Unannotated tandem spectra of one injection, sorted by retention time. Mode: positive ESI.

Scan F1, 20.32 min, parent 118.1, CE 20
Large | 118.1

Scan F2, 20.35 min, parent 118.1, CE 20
Large | 118.1

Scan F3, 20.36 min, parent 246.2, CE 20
Large | 246.2

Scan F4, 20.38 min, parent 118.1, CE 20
Large | 118.1

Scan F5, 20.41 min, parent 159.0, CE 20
Large | 99.0

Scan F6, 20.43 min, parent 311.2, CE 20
Large | 311.2

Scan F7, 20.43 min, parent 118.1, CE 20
Large | 118.1

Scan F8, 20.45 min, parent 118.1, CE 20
Large | 118.1

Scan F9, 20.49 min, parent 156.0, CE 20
Large | 99.0, 133.0

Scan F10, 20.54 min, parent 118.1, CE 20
Large | 118.1

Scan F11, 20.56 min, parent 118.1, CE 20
Large | 118.1

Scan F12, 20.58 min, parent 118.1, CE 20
Large | 118.1

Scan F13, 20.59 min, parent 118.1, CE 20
Large | 118.1

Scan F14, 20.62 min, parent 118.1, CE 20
Large | 118.1

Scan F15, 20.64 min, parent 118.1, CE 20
Large | 118.1

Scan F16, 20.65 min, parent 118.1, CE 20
Large | 118.1

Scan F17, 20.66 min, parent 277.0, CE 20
Large | 99.0

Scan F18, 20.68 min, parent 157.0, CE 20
Large | 99.0

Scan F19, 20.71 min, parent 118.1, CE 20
Large | 118.1

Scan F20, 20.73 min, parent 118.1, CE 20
Large | 118.1

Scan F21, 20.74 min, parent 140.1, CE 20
Large | 83.0

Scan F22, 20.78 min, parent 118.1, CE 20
Large | 118.1

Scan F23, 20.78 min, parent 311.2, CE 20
Large | 311.2

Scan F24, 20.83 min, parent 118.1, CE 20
Large | 118.1

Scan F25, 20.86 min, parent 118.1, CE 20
Large | 118.1

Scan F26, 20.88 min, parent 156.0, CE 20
Large | 99.0

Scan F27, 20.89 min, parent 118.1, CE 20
Large | 118.1

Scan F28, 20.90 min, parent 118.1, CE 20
Large | 118.1

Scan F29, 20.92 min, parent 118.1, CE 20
Large | 118.1

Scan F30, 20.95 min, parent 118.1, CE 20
Large | 118.1

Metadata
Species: Homo sapiens
Acquired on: Bruker Impact II QqTOF
Preparation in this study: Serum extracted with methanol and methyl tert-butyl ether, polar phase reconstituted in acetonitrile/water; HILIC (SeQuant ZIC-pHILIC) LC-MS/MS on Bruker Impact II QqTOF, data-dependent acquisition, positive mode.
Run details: method: HILIC; SeQuant ZIC-pHILIC Column; Bruker Impact II QqTOF; material: serum; clinical group: compensated NAFLD-related cirrhosis; chromatography: HILIC; SeQuant ZIC-pHILIC Column
Dataset: Cirrhosis-related metabolomics study
Accession: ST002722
